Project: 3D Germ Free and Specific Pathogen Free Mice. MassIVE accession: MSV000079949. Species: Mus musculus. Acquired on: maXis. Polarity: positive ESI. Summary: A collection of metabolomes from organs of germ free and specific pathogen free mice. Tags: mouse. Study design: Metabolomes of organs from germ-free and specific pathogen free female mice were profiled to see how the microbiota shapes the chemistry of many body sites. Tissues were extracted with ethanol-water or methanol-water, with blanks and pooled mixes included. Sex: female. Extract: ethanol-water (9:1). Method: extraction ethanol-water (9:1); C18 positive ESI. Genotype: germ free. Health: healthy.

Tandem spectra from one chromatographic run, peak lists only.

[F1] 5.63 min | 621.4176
strong (>30%): 621.4164
medium (5-30%): 87.0527 102.0580 135.0472 135.1211 141.0044 148.0779 170.9057 187.1391 197.1236 234.9960 267.8568 293.9737 319.9065 331.2077 356.3397 374.8291 391.3835 391.9657 393.8255 396.7144 412.8551 434.0258 513.9669 539.9938 559.0049 559.1553 566.4791

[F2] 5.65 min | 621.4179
strong (>30%): 621.4160
medium (5-30%): 87.1009 110.0736 115.0846 131.0007 163.1071 201.1657 206.0987 228.9801 272.0046 298.9743 332.9066 339.0607 377.2306 381.0121 381.1751 381.9789 386.1121 407.9061 414.0071 429.2765 446.9253 460.5424 505.2301 540.0046 559.1414 618.1471 619.1519

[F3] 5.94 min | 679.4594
strong (>30%): 679.4581
medium (5-30%): 98.9573 120.0853 166.9818 172.8605 176.1323 278.8966 289.2049 304.8289 331.9754 367.0995 367.1833 386.9292 410.9070 415.9268 434.2417 441.3414 456.1975 476.9177 485.9900 515.8303 522.9292 540.7661 561.6547 588.0232 593.9913 615.0113 677.6949

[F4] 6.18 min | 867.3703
strong (>30%): 453.1661
medium (5-30%): 437.1929 454.1690 455.1703 456.1671
weak (<5%): 438.2053

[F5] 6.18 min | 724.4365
strong (>30%): 437.1916 438.1996
medium (5-30%): 84.0468 189.0066 207.0217 234.8865 254.0535 283.1854 307.2034 315.1320 316.1492 326.1662 375.2260 376.3358 412.0360 427.1790 436.2115 437.2715 439.2033 453.1609 464.1717 551.4970 584.3799 589.1898 595.0868 598.0242 599.9653 683.4148

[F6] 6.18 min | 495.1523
strong (>30%): 437.1948
medium (5-30%): 98.0832 119.0875 182.9104 205.0558 219.0232 231.1180 246.9996 261.1200 279.1257 286.8871 295.0862 337.0435 342.2824 343.1398 376.1700 378.8349 386.1163 400.8830 438.0402 438.1969 439.1892 448.1452 453.1542 455.2046 469.1271 471.1917 493.2166

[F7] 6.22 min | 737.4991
strong (>30%): 437.1962 737.4991
medium (5-30%): 115.9993 121.1048 129.9541 145.0627 184.0730 185.0134 185.0675 203.0652 211.0915 246.0602 252.9079 326.2345 372.0407 382.0143 432.9503 436.9269 438.2109 443.0345 514.1163 641.3007 647.0421 661.0834 677.2656 716.8598 717.3176 734.8650

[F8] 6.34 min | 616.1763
strong (>30%): 557.1619 616.1754
medium (5-30%): 86.0671 180.8168 219.0557 228.9624 292.0075 339.2296 341.9333 409.1603 444.7727 496.2234 524.0302 533.9697 557.2917 558.1685 559.1742 584.0919 588.0091 614.1816
weak (<5%): 175.0787 202.1090 216.1059 366.9284 469.0757 532.1155 555.6177 598.1687

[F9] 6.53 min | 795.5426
strong (>30%): 795.5444
medium (5-30%): 117.0893 129.1034 184.0816 360.8835 378.0304 406.9995 437.1834 438.1565 467.1227 518.8232 606.5526 613.1097 622.3734 646.9810 671.0716 684.1318 686.1871 690.1451 690.9966 699.9924 711.0751 728.1280 753.1093 757.2883 760.1904 790.8179 793.5986

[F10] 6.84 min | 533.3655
strong (>30%): 533.3640
medium (5-30%): 104.1046 136.9320 248.9059 253.9079 274.8679 318.6673 334.1886 340.8754 361.1935 363.1683 371.1678 371.2858 372.1558 387.9309 409.0677 413.0213 428.7706 438.1943 457.0260 476.2365 479.1605 487.4812 492.0299 500.3767 501.3421 529.3997 531.2857

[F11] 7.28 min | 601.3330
strong (>30%): 341.3037
medium (5-30%): 86.0947 98.9791 111.1190 123.1169 140.1491 148.1145 155.0119 156.0217 163.0541 184.0845 211.8663 285.2835 287.2780 308.2468 331.1431 341.2315 342.3062 342.3647 343.2655 343.3074 349.1163 371.1748 411.2014 421.2701 461.2600 520.0878 565.3167

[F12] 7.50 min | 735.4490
strong (>30%): 184.0737 735.4470
medium (5-30%): 158.8000 178.1244 184.1006 185.0674 185.0918 190.0822 193.1254 201.0054 223.0929 245.0322 263.0831 298.9127 326.9781 327.6902 328.1942 411.3060 476.7267 487.2704 535.4862 537.2264 557.2538 566.6784 598.2770 607.2128 666.1528 733.6367

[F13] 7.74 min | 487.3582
strong (>30%): 487.3558
medium (5-30%): 105.0356 255.1576 287.9453 297.9340 301.1990 314.7863 346.0179 351.0539 363.9413 365.1520 385.1637 386.1787 389.1493 418.2652 420.1903 436.1865 442.2982 448.9366 479.1689 485.3371

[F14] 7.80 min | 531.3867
strong (>30%): 531.3846
medium (5-30%): 137.0459 185.0971 198.9729 206.9702 211.1463 216.9277 257.0692 259.1482 261.0300 263.8704 312.2871 336.7844 341.3047 343.2281 376.8448 382.2628 406.8752 407.0116 415.9138 469.4715 473.3213 491.0292 513.0349 529.8065

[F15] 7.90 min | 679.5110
strong (>30%): 351.2480
medium (5-30%): 107.9670 184.0812 201.8971 233.0956 267.7889 302.9405 329.2070 345.2420 349.2277 350.2575 350.2872 352.1947 352.2551 353.2571 353.3035 369.1821 384.2633 385.1796 420.8183 447.3041 493.2521 519.3581 538.4160 595.3052 641.1850 655.6820 677.4066

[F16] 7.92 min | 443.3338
strong (>30%): 443.3341
medium (5-30%): 85.0448 95.0847 123.1191 161.0931 206.1990 235.0696 243.1755 267.0316 312.1892 313.2789 422.4880 440.3527
weak (<5%): 191.0620 305.1590 379.0674 384.1700 437.3503

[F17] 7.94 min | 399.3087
strong (>30%): 399.3092
medium (5-30%): 93.0658 98.9910 110.0300 115.0400 119.0857 127.0743 132.9947 157.0639 163.0211 165.9837 167.0842 168.0130 175.0262 185.1325 213.0108 248.1570 285.1728 311.2411 316.1918 337.2883 339.3029 341.1729 343.2211 356.1903 360.1328 361.3221 381.1873

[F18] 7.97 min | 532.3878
strong (>30%): 86.0947 117.0937 142.9468 143.0181 175.1286 177.1098 179.0675 196.8728 267.2004 290.0202 295.1067 321.2308 327.9602 330.2212 330.9621 341.3049 367.2012 403.2787 407.1962 425.1477 427.1420 441.7425 461.2256 493.2697 497.2866 499.1856 517.4661 523.5746

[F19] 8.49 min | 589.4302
strong (>30%): 589.4285
medium (5-30%): 125.0632 133.0863 140.0620 191.0261 203.0992 228.1448 254.1137 283.1754 302.8331 303.1445 310.0780 311.2588 315.1108 332.1058 353.2688 358.2375 363.2969 373.2301 391.0143 412.3589 477.3910 506.3437 544.3591 545.3475 585.4038 587.4496 587.5460

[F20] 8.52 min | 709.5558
strong (>30%): 353.2661 379.2818
medium (5-30%): 87.0417 164.9327 184.0731 253.0881 263.9028 331.1285 334.9412 354.2655 356.8357 377.3024 377.9534 379.3243 380.2859 403.8578 409.2607 707.3593 707.4951
weak (<5%): 312.2838 349.2128 355.2566 363.1682 374.2710 378.2896 380.3338 380.3609 615.2974

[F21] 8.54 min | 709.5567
strong (>30%): 353.2673 354.2706 379.2822
medium (5-30%): 87.0453 123.0396 159.0229 162.0782 164.9198 184.0728 199.0262 277.0704 304.1559 324.7855 338.2232 342.3117 347.2615 348.1919 349.2182 349.9709 350.2110 352.7435 375.1566 379.3275 380.2875 381.3888 460.0992 463.4139 639.9822

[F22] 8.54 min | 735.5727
strong (>30%): 184.0722 379.2818
medium (5-30%): 380.2878
weak (<5%): 286.7053 343.1913 360.9176 381.2802

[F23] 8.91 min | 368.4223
strong (>30%): 324.3239 368.4223
medium (5-30%): 85.1015 110.0590 140.0667 142.9801 158.9703 164.8994 167.0043 183.1685 191.1855 221.2262 233.2230 242.1623 252.2349 326.3421 329.3799 339.9143 349.3055 355.3501 357.9404 366.4218

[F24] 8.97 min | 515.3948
strong (>30%): 515.3927
medium (5-30%): 77.0024 115.9628 144.0779 164.9198 167.0531 182.0242 184.0735 189.0202 203.1133 203.1784 207.2104 215.1629 216.9130 228.1538 228.9471 255.1540 278.0141 283.2656 349.2349 375.2181 377.2153 385.2221 397.2533 419.2414 468.4297 480.3226 513.3835

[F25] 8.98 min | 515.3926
strong (>30%): 515.3896
medium (5-30%): 89.0034 107.0681 171.0326 177.1094 203.1130 205.1294 220.0065 297.0660 304.2837 313.1936 317.2629 329.9821 357.1128 373.0874 399.2795 403.8289 412.3177 419.2245 423.0264 471.3634 485.3144 512.4955 513.3774
weak (<5%): 214.0269 327.8587 403.1860 417.0092

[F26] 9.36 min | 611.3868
strong (>30%): 87.0462 117.0938 199.8067 200.1216 203.1248 206.1390 231.1574 258.1605 481.9669 591.3591 609.4291 611.3872
medium (5-30%): 77.0042 123.0419 145.0891 180.8837 242.8435 254.1107 258.8349 270.8685 292.8913 319.2156 408.7864 416.3042 479.2650 541.4739 588.4381 609.3137

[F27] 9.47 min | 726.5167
strong (>30%): 117.0925 685.4324 686.4370
medium (5-30%): 101.0964 157.1320 175.1339 179.0648 186.1226 215.1424 244.1181 244.1669 251.1720 273.2289 344.2341 361.2990 362.7022 393.0647 425.5082 467.9866 487.3097 525.9016 551.4936 552.5246 685.5595 687.4382 687.8961 689.9518 705.4568

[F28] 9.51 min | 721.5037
strong (>30%): 184.0729 685.4351
medium (5-30%): 73.9168 87.0453 131.0327 157.0986 163.1504 175.1380 185.0747 211.0250 233.1740 244.1647 251.1405 255.1509 270.9828 292.2281 354.2305 389.2434 435.4271 496.2712 546.3691 549.3888 551.3217 551.4887 552.3288 607.3882 607.9475 663.4492

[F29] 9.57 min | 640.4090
strong (>30%): 640.4052
medium (5-30%): 70.0350 85.1126 87.0475 88.0479 89.0580 133.0909 144.9358 177.1168 200.1195 203.1307 229.1307 235.2462 242.2954 258.1604 261.1959 269.9923 311.2939 349.6884 444.9611 457.2851 591.3636 603.9108 617.2465 637.3599 637.4121 637.9322 638.6403

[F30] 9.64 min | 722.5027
strong (>30%): 685.4353
medium (5-30%): 184.0739 186.0748 551.3231 552.3306 607.3807 663.4495 664.4496 686.4362
weak (<5%): 183.1121 231.1482 497.2716 683.6592

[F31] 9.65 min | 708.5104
strong (>30%): 184.0745 495.2641 551.3260 552.3331 607.3927 608.3892 663.4600 664.4568
medium (5-30%): 186.1236 204.1630 252.9648 289.9424 353.1727 363.1720 394.9629 416.9736 440.2098 447.4891 496.2710 497.2696 501.2619 533.2577 607.5187 609.3986 665.4591 666.4872 706.4463 708.5209

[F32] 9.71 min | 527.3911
strong (>30%): 527.3915
medium (5-30%): 107.0847 142.9753 184.8876 190.9079 199.0262 209.0372 221.2232 255.2271 270.9370 277.1431 285.8173 293.1871 294.1682 312.9443 375.8807 378.1811 383.3319 392.3557 399.1653 419.3838 419.5060 424.2503 445.2880 486.3272 524.5941 525.2908 525.3364

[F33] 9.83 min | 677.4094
strong (>30%): 495.2671 551.3286 607.3912 663.4528
medium (5-30%): 162.0528 174.1382 175.1312 184.0735 284.8167 352.8027 373.7602 387.3319 418.3546 439.1997 440.2103 457.2424 465.3414 479.3168 496.2661 550.6945 552.3288 553.2347 562.1870 590.1603 599.5124 608.3925 664.4588 677.4158

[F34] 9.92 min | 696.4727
strong (>30%): 87.0461 99.0838 117.0914 176.0609 190.8990 200.1234 200.1550 203.1262 206.1358 233.1726 261.1671 262.1712 319.2150 693.4501 696.4706
medium (5-30%): 113.0592 145.0817 175.1311 191.9034 210.0500 258.1644 287.1858 352.7988 399.0262 562.3846 590.0007 669.4450 694.4995

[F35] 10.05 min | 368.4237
strong (>30%): 368.4219
medium (5-30%): 60.8906 109.1245 111.0852 159.9714 183.1978 184.1704 324.3256 325.3310 327.1968 327.2328 335.2899 366.4156
weak (<5%): 82.9423 133.0930 184.8914 219.0669 228.9799 294.7716 338.7091 349.3273

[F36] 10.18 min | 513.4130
strong (>30%): 513.4122
medium (5-30%): 87.9751 107.9651 117.0980 135.1190 153.1301 171.0697 176.0611 184.8944 216.9248 256.2667 273.8077 275.0887 276.9414 283.2609 283.2858 290.7993 318.7914 342.9521 359.2128 408.7862 458.2804 465.4617 469.3170 471.4032 509.9959 511.3628 511.5458

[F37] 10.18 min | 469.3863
strong (>30%): 469.3833
medium (5-30%): 133.0818 148.9332 155.0078 162.0529 185.0134 215.0959 242.0047 285.9721 303.3315 319.1997 332.0950 371.1670 385.2653 413.2596 413.4213 427.3097 467.8106
weak (<5%): 379.2800 429.2893

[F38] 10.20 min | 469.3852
strong (>30%): 469.3839
medium (5-30%): 98.0950 111.0853 121.1025 123.1145 133.0840 135.1258 179.0701 184.8943 194.9945 227.1999 284.8228 295.2465 305.1422 314.8391 335.9931 336.8463 384.3058 385.1753 398.2047 431.2888 465.0798 466.5299
weak (<5%): 127.1167 254.2594 378.6954 411.2494 464.7326

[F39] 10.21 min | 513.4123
strong (>30%): 513.4119
medium (5-30%): 118.0873 151.1049 164.9198 180.9129 181.1188 194.0269 206.8700 209.0831 239.1494 243.2988 279.9631 283.2656 283.2990 284.2769 303.0336 304.9711 328.2228 343.1360 343.7769 344.7580 345.2307 381.8161 382.3248 425.1433 453.7804 455.3146 469.3077

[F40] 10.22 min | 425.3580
strong (>30%): 425.3582
medium (5-30%): 80.9503 90.9778 117.0677 121.1090 121.9570 124.9853 134.0166 162.9853 165.0422 184.8885 236.1187 242.8524 288.0833 324.2946 324.3304 361.6654 363.2473 364.4113 367.3505 387.1673 401.3046 422.3687 422.6915 423.2066 423.8366

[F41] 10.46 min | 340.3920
strong (>30%): 340.3883
medium (5-30%): 98.0615 124.1201 135.0011 135.1143 155.0671 184.8820 213.1353 226.0508 240.2252 253.1322 282.2828 296.3029 297.3063 338.3438

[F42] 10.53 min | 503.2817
strong (>30%): 457.2754 503.2768
medium (5-30%): 107.9669 126.0789 142.9372 165.1113 168.0360 169.0502 185.0051 219.0054 241.0930 242.8463 250.8948 252.9117 323.0644 333.0989 349.0602 362.8232 375.8073 399.2496 407.2039 412.2738 428.9512 444.2901 453.7422 460.9435 501.3267 501.3760

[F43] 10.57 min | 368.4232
strong (>30%): 368.4224
medium (5-30%): 166.1675 169.0860 183.1882 184.8885 200.1940 205.0950 267.2710 322.8851 324.3260 325.3225 327.2036 349.3201 365.1890 366.2990
weak (<5%): 181.0806 197.0898 202.8522 207.2070 223.1457 287.1187 366.1202

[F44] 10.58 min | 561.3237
strong (>30%): 559.3760 559.5135 561.3192
medium (5-30%): 92.9334 107.9708 121.1284 140.0592 158.0139 206.8895 226.9597 237.1457 244.7515 277.9405 284.8093 301.2120 310.3058 327.3314 328.8561 331.2143 353.9415 356.1815 411.3693 412.2689 515.3113 538.3312 557.3132 557.7544 559.4329

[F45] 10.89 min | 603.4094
strong (>30%): 603.4149
medium (5-30%): 87.0472 106.9470 107.9629 127.1101 162.0555 181.0869 196.8672 204.9818 215.0697 219.0498 232.8923 238.9591 284.8136 285.2466 303.7056 316.7929 371.1556 376.9956 414.9749 438.1902 441.3416 472.3490 519.2811 557.3339 557.4876 600.4818 601.5410

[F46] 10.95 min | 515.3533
strong (>30%): 515.3575
medium (5-30%): 80.9504 135.0219 158.9639 182.8950 184.8916 190.9628 203.1246 236.0333 256.2636 261.8528 284.2668 321.9471 337.7955 337.8211 375.1988 377.0030 378.9972 411.2816 417.3021 429.2766 447.2743 449.9478 462.4385 469.3081 471.3581 494.6875 513.4004

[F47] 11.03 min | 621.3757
strong (>30%): 313.1829 553.3900 554.3893 619.3629 619.4236
medium (5-30%): 64.0103 105.0010 176.0678 184.8945 216.9249 226.9965 233.1534 298.1779 314.1827 315.1798 326.0803 360.3252 375.7963 389.0516 437.3542 503.3293 555.4018 561.3442 574.3801 617.4790 617.9335 618.5781 619.4544

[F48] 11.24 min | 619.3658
strong (>30%): 619.3671
medium (5-30%): 150.9758 158.9606 185.8285 190.9001 191.0237 214.9768 216.9212 241.0999 246.1136 261.9853 271.1208 272.9930 284.9080 298.0341 315.1856 334.1164 371.1600 407.3534 422.8767 450.9953 478.9002 509.3102 515.3082 573.3608 616.5878 617.4050 617.5193

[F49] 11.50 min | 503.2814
strong (>30%): 503.2820
medium (5-30%): 95.9062 107.9670 126.0276 134.0167 161.0195 162.0453 170.9839 172.0382 176.0716 184.8917 185.8877 187.1147 216.8399 226.9424 240.1620 302.9611 317.1431 324.4023 382.2084 398.8994 399.2332 457.2780 457.3526 458.2944 459.3874 476.2840 501.3382

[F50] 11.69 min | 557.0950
strong (>30%): 80.9487 106.9635 107.0848 139.0710 141.1652 158.0169 162.0580 176.0665 181.9466 216.9254 218.9157 221.0017 226.9426 228.2381 271.1237 282.2864 284.9076 298.1779 309.8962 381.1601 495.5815 497.2646 508.3320 515.3240 524.3305 553.8572 554.4193 554.4984

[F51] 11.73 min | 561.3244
strong (>30%): 559.3765 559.5199 561.3199
medium (5-30%): 90.9837 112.8968 136.1238 158.9638 191.0236 191.0676 218.9352 224.8901 255.0529 269.8294 270.1952 271.0880 282.8213 291.1931 299.3016 310.3096 311.0664 445.2301 447.4139 496.3212 496.9813 516.3127 519.2589 557.3297 559.4722
